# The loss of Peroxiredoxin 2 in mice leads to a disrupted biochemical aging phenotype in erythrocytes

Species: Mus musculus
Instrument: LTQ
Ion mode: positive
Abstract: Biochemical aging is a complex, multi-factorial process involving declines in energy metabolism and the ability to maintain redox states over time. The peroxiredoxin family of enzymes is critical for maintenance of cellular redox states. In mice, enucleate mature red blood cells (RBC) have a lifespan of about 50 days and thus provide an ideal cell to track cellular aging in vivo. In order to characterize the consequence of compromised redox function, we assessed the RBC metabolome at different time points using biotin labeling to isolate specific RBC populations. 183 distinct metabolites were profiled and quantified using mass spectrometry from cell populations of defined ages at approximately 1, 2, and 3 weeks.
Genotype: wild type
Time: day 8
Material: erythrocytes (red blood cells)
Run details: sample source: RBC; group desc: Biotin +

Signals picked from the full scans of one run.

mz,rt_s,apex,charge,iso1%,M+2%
345.1,278,2.4e4,-,-,-
613.8,278,1.2e4,-,-,-
608.2,278,1.2e4,-,-,-
603.8,278,1.1e4,-,-,-
310.3,278,1.1e4,-,-,-
601.4,278,1.1e4,-,-,-
425.5,278,9.5e3,-,-,-
610.0,278,9.1e3,-,-,-
442.2,278,7.1e3,-,-,-
207.0,278,4.0e4,-,-,-
411.1,278,2.8e4,-,-,-
261.1,278,2.6e4,-,-,-
627.7,278,1.6e4,-,-,-
403.4,278,1.2e4,-,-,-
276.0,278,1.1e4,-,-,-
620.3,278,9.7e3,-,-,-
414.2,278,9.0e3,-,-,-
452.1,278,8.5e3,-,-,-
435.2,278,7.8e3,-,-,-
370.2,278,7.7e3,-,-,-
611.3,278,7.7e3,-,-,-
628.3,279,4.2e4,1,60,-
623.6,279,1.6e4,-,-,-
352.1,279,1.6e4,-,-,-
439.4,279,1.3e4,-,-,-
404.1,279,1.2e4,-,-,-
631.4,279,1.1e4,-,-,-
619.3,279,1.1e4,-,-,-
406.2,279,9.6e3,-,-,-
612.9,279,8.5e3,-,-,-
506.2,279,7.9e3,-,-,-
114.2,279,5.2e4,-,-,-
639.0,279,3.8e4,1,39,-
635.2,279,1.0e4,1,60,-
122.2,279,9.2e3,-,-,-
631.0,279,9.0e3,-,-,-
650.0,280,3.9e4,1,57,-
191.1,280,2.5e4,-,-,-
652.4,280,1.8e4,1,25,-
523.7,280,1.4e4,1,54,-
311.2,280,1.1e4,-,-,-
357.2,280,1.0e4,-,-,-
515.3,280,1.0e4,-,-,-
566.1,280,8.5e3,-,-,-
646.3,280,1.7e4,1,53,-
353.4,280,1.5e4,-,-,-
523.0,280,9.2e3,-,-,-
648.1,280,9.1e3,1,37,-
656.4,280,8.4e3,-,-,-
661.2,281,5.0e4,1,58,-
241.1,281,4.9e4,-,-,-
245.1,281,4.8e4,-,-,-
242.1,281,2.4e4,-,-,-
532.4,281,1.7e4,-,-,-
663.7,281,1.6e4,-,-,-
263.1,281,1.5e4,-,-,-
667.8,281,1.5e4,1,40,-
656.8,281,1.4e4,-,-,-
534.3,281,1.3e4,-,-,-
386.3,281,1.0e4,-,-,-
720.1,281,7.7e3,-,-,-
222.2,281,3.1e4,-,-,-
282.0,281,2.7e4,-,-,-
549.9,281,1.5e4,-,-,-
674.0,281,1.3e4,-,-,-
310.1,281,1.1e4,-,-,-
537.6,281,9.6e3,-,-,-
474.2,281,9.2e3,-,-,-
683.0,282,6.4e4,1,56,-
177.0,282,4.2e4,-,-,-
551.1,282,1.8e4,-,-,-
672.2,282,1.6e4,-,-,-
685.6,282,1.4e4,-,-,-
435.8,282,1.2e4,-,-,-
404.1,282,1.1e4,-,-,-
455.1,282,9.7e3,-,-,-
393.2,282,7.9e3,-,-,-
552.9,282,7.0e3,-,-,-
694.2,282,5.9e4,1,49,-
558.8,282,5.1e4,-,-,-
560.0,282,4.2e4,1,36,24
690.0,282,3.7e4,1,22,30
705.0,282,3.3e4,-,-,-
696.6,282,2.3e4,1,22,-
409.0,282,2.1e4,-,-,-
461.1,282,1.7e4,-,-,-
686.2,282,1.2e4,-,-,-
405.0,282,1.1e4,-,-,-
547.0,282,1.1e4,-,-,-
681.3,282,1.0e4,-,-,-
545.2,282,9.1e3,-,-,-
690.7,282,8.4e3,-,-,-
108.1,282,7.4e3,-,-,-
568.7,283,4.5e4,1,53,-
315.2,283,4.0e4,-,-,-
564.4,283,2.8e4,-,-,-
701.2,283,2.3e4,-,-,-
557.4,283,2.2e4,-,-,-
343.3,283,1.8e4,-,-,-
565.7,283,1.5e4,-,-,-
688.3,283,1.4e4,-,-,-
402.4,283,1.3e4,-,-,-
555.7,283,1.1e4,-,-,-
461.4,283,9.4e3,-,-,-
716.8,283,5.7e4,-,-,-
716.0,283,5.1e4,-,-,-
216.1,283,3.4e4,-,-,-
411.3,283,3.2e4,-,-,-
573.0,283,2.7e4,-,-,-
569.5,283,2.1e4,-,-,-
581.6,283,1.9e4,-,-,-
703.1,283,1.8e4,-,-,-
566.5,283,1.5e4,-,-,-
700.4,283,1.2e4,-,-,-
562.9,283,1.1e4,-,-,-
707.4,283,1.1e4,-,-,-
342.2,283,1.0e4,-,-,-
462.3,283,9.5e3,-,-,-
706.5,283,8.7e3,-,-,-
548.2,283,4.6e4,-,-,-
445.3,283,3.1e4,1,39,20
579.9,283,2.4e4,-,-,-
390.4,283,1.6e4,-,-,-
699.0,283,1.2e4,-,-,-
423.1,283,1.2e4,-,-,-
425.1,283,8.8e3,-,-,-
713.5,283,8.6e3,-,-,-
729.6,284,2.3e4,1,38,-
718.5,284,1.9e4,-,-,-
346.2,284,1.5e4,-,-,-
710.1,284,1.4e4,-,-,-
432.2,284,9.0e3,-,-,-
979.9,284,7.6e3,-,-,-
349.2,284,7.3e3,-,-,-
599.4,284,5.3e4,-,-,-
744.8,284,4.5e4,1,39,-
589.3,284,3.4e4,-,-,-
740.5,284,3.3e4,1,32,-
602.4,284,2.5e4,-,-,-
361.3,284,1.6e4,-,-,-
321.1,284,1.5e4,-,-,-
398.1,284,1.3e4,-,-,-
725.2,284,1.2e4,-,-,-
310.3,284,1.0e4,-,-,-
353.4,284,9.4e3,-,-,-
371.2,284,7.9e3,-,-,-
601.7,285,4.5e4,-,-,-
756.1,285,4.2e4,-,-,-
489.4,285,4.1e4,1,32,-
614.3,285,3.6e4,-,-,-
194.2,285,3.1e4,-,-,-
600.9,285,3.0e4,-,-,-
592.9,285,2.9e4,-,-,-
598.0,285,2.7e4,-,-,-
600.1,285,2.5e4,-,-,-
467.1,285,1.5e4,-,-,-
743.2,285,1.2e4,-,-,-
340.4,285,9.1e3,-,-,-
504.6,285,7.5e3,-,-,-
495.9,285,7.5e3,-,-,-
620.1,285,3.9e4,-,-,-
610.3,285,3.4e4,-,-,-
753.8,285,2.0e4,-,-,-
607.0,285,2.0e4,-,-,-
755.5,285,1.7e4,-,-,-
747.8,285,1.1e4,-,-,-
379.2,285,7.8e3,-,-,-
736.3,285,7.5e3,-,-,-
773.5,285,5.3e4,-,-,-
758.4,285,2.6e4,-,-,-
520.2,285,2.4e4,1,55,-
764.8,285,2.1e4,-,-,-
510.6,285,1.9e4,-,-,-
768.0,285,1.8e4,-,-,-
521.6,285,1.5e4,-,-,-
368.3,285,1.0e4,-,-,-
345.5,285,7.5e3,-,-,-
628.1,286,6.3e4,-,-,-
533.3,286,5.7e4,-,-,-
619.1,286,5.2e4,-,-,-
788.6,286,4.0e4,1,64,-
636.6,286,3.6e4,-,-,-
777.7,286,3.1e4,-,-,-
530.2,286,2.8e4,-,-,-
297.1,286,2.0e4,-,-,-
769.3,286,1.9e4,-,-,-
519.3,286,1.6e4,-,-,-
513.2,286,1.1e4,-,-,-
403.5,286,9.1e3,-,-,-
624.6,286,6.0e4,-,-,-
525.1,286,2.9e4,1,48,-
784.9,286,2.4e4,-,-,-
540.2,286,2.0e4,-,-,-
799.6,286,1.7e4,-,-,-
351.3,286,1.1e4,-,-,-
348.2,286,1.0e4,-,-,-
378.2,286,8.2e3,-,-,-
307.1,287,5.3e4,-,-,-
810.9,287,4.8e4,1,49,-
800.0,287,4.0e4,-,-,-
807.0,287,3.7e4,-,-,-
534.4,287,3.6e4,-,-,-
315.2,287,3.6e4,-,-,-
539.3,287,3.5e4,-,-,-
537.9,287,2.8e4,-,-,-
193.2,287,2.1e4,-,-,-
308.2,287,2.0e4,-,-,-
358.2,287,1.4e4,-,-,-
154.1,287,1.2e4,-,-,-
808.4,287,1.0e4,1,83,-
377.2,287,7.2e3,-,-,-
554.2,287,5.2e4,-,-,-
650.6,287,5.0e4,1,63,-
822.0,287,4.5e4,-,-,-
552.2,287,4.2e4,1,31,-
642.1,287,4.2e4,1,57,-
159.2,287,2.8e4,-,-,-
260.1,287,2.2e4,-,-,-
398.4,287,1.3e4,-,-,-
364.3,287,1.1e4,-,-,-
436.9,287,7.4e3,-,-,-
562.3,287,6.5e4,-,-,-
555.1,287,5.4e4,-,-,-
832.4,287,4.9e4,-,-,-
828.9,287,3.9e4,-,-,-
545.7,287,1.9e4,-,-,-
831.2,287,1.8e4,-,-,-
344.1,287,1.3e4,-,-,-
434.6,287,9.5e3,-,-,-
840.5,288,2.2e4,-,-,-
813.4,288,1.8e4,-,-,-
341.3,288,1.1e4,-,-,-
427.2,288,1.1e4,-,-,-
375.4,288,9.7e3,-,-,-
362.3,288,8.6e3,-,-,-
404.4,288,7.7e3,-,-,-
575.0,288,6.2e4,-,-,-
854.9,288,6.1e4,-,-,-
570.0,288,6.0e4,-,-,-
272.1,288,6.0e4,-,-,-
844.3,288,5.1e4,-,-,-
567.6,288,4.4e4,-,-,-
266.2,288,2.7e4,-,-,-
258.1,288,2.5e4,-,-,-
277.3,288,2.2e4,-,-,-
336.3,288,1.5e4,-,-,-
388.5,288,9.0e3,-,-,-
644.6,289,5.4e4,-,-,-
877.8,289,4.2e4,-,-,-
888.0,289,3.9e4,-,-,-
862.2,289,3.3e4,-,-,-
868.1,289,2.5e4,-,-,-
868.9,289,2.4e4,-,-,-
238.1,289,1.2e4,-,-,-
406.6,289,7.4e3,-,-,-
877.1,289,6.6e4,-,-,-
350.3,289,9.7e3,-,-,-
589.8,289,6.1e4,-,-,-
723.9,289,5.6e4,-,-,-
730.2,289,5.3e4,-,-,-
910.1,289,4.7e4,-,-,-
899.0,289,3.0e4,-,-,-
523.3,289,2.5e4,-,-,-
897.3,289,1.8e4,-,-,-
511.9,289,1.3e4,-,-,-
389.7,289,7.8e3,-,-,-
916.7,290,4.6e4,-,-,-
921.4,290,3.9e4,-,-,-
912.6,290,2.7e4,-,-,-
524.6,290,2.4e4,-,-,-
518.4,290,9.8e3,-,-,-
966.7,290,7.7e3,-,-,-
633.6,290,6.5e4,-,-,-
750.0,290,6.3e4,-,-,-
629.2,290,4.5e4,-,-,-
931.9,290,3.6e4,-,-,-
282.3,290,3.3e4,-,-,-
790.7,290,2.6e4,-,-,-
922.8,290,2.3e4,-,-,-
229.2,290,2.1e4,-,-,-
756.6,291,6.5e4,-,-,-
546.9,291,6.3e4,-,-,-
559.6,291,5.9e4,-,-,-
648.8,291,5.5e4,-,-,-
760.1,291,5.5e4,-,-,-
538.2,291,5.3e4,-,-,-
748.9,291,4.8e4,-,-,-
641.4,291,4.8e4,-,-,-
774.5,291,3.6e4,-,-,-
544.6,291,3.6e4,-,-,-
803.0,291,1.2e4,-,-,-
980.2,291,5.9e4,-,-,-
786.5,291,5.8e4,-,-,-
777.5,291,5.6e4,-,-,-
792.2,291,3.6e4,-,-,-
799.6,291,3.4e4,-,-,-
677.0,291,3.1e4,-,-,-
548.2,291,2.0e4,-,-,-
965.6,291,1.6e4,-,-,-
589.8,291,5.5e4,-,-,-
655.4,291,5.5e4,-,-,-
697.9,291,5.3e4,-,-,-
795.0,291,4.8e4,-,-,-
571.4,291,4.8e4,-,-,-
688.0,291,4.7e4,-,-,-
670.3,291,3.5e4,-,-,-
525.9,291,2.4e4,-,-,-
597.1,292,6.6e4,-,-,-
816.6,292,6.5e4,-,-,-
666.5,292,6.4e4,-,-,-
691.7,292,5.0e4,-,-,-
842.6,292,4.8e4,-,-,-
506.3,292,4.1e4,-,-,-
708.9,292,3.7e4,-,-,-
585.8,292,3.5e4,-,-,-
828.1,292,3.4e4,-,-,-
684.9,292,3.4e4,-,-,-
811.1,292,3.4e4,-,-,-
851.5,292,2.5e4,-,-,-
566.2,292,2.0e4,-,-,-
461.3,292,1.6e4,-,-,-
857.9,292,1.5e4,-,-,-
462.4,292,1.4e4,-,-,-
876.9,292,3.1e4,-,-,-
693.3,292,3.1e4,-,-,-
604.3,292,2.9e4,-,-,-
459.4,292,2.4e4,-,-,-
528.1,292,1.9e4,-,-,-
812.5,292,1.7e4,-,-,-
644.4,293,4.8e4,-,-,-
646.3,293,2.9e4,-,-,-
867.3,293,2.6e4,-,-,-
741.9,293,2.5e4,-,-,-
859.5,293,2.5e4,-,-,-
736.5,293,1.9e4,-,-,-
642.4,293,1.6e4,-,-,-
769.7,293,1.6e4,-,-,-
589.2,293,1.1e4,-,-,-
119.1,293,9.8e3,-,-,-
502.4,293,9.6e3,-,-,-
429.5,293,7.8e3,-,-,-
580.0,293,2.7e4,-,-,-
285.2,293,2.1e4,-,-,-
681.2,293,2.1e4,-,-,-
743.5,293,1.1e4,-,-,-
113.1,293,6.9e3,-,-,-
564.3,293,1.2e4,-,-,-
768.5,293,1.1e4,-,-,-
350.4,293,9.8e3,-,-,-
694.6,293,8.9e3,-,-,-
423.3,294,2.8e4,-,-,-
421.3,294,1.6e4,-,-,-
408.3,294,1.5e4,-,-,-
666.3,294,1.2e4,-,-,-
412.5,294,1.0e4,-,-,-
523.2,294,7.1e3,-,-,-
343.2,294,3.1e4,-,-,-
342.2,294,2.1e4,-,-,-
415.4,294,1.9e4,-,-,-
373.0,294,8.5e3,-,-,-
394.5,295,4.4e4,-,-,-
409.3,295,2.9e4,-,-,-
650.3,295,1.5e4,-,-,-
357.4,295,1.1e4,-,-,-
146.2,295,1.1e4,-,-,-
469.4,295,9.0e3,-,-,-
255.2,295,4.0e4,-,-,-
256.1,295,3.2e4,-,-,-
250.0,295,3.1e4,-,-,-
219.1,295,2.2e4,-,-,-
656.6,295,2.2e4,-,-,-
661.7,295,1.9e4,-,-,-
488.2,295,1.6e4,-,-,-
670.7,295,1.2e4,-,-,-
156.2,295,1.0e4,-,-,-
687.0,295,9.9e3,-,-,-
696.0,295,9.4e3,-,-,-
427.9,295,9.3e3,-,-,-
610.3,296,2.5e4,-,-,-
616.6,296,1.8e4,-,-,-
574.1,296,1.7e4,-,-,-
478.1,296,1.4e4,-,-,-
658.7,296,1.4e4,-,-,-
703.5,296,1.3e4,-,-,-
718.0,296,1.2e4,-,-,-
116.2,296,1.2e4,-,-,-
700.3,296,1.1e4,-,-,-
739.7,296,1.1e4,-,-,-
623.2,296,1.0e4,-,-,-
744.5,296,1.0e4,-,-,-
780.3,296,9.9e3,-,-,-
144.2,296,8.2e3,-,-,-
771.0,296,7.2e3,-,-,-
503.3,296,5.0e4,1,29,-
267.2,296,3.7e4,-,-,-
664.1,296,3.1e4,-,-,-
261.3,296,2.8e4,-,-,-
636.7,296,2.1e4,-,-,-
651.7,296,1.8e4,-,-,-
660.5,296,1.8e4,-,-,-
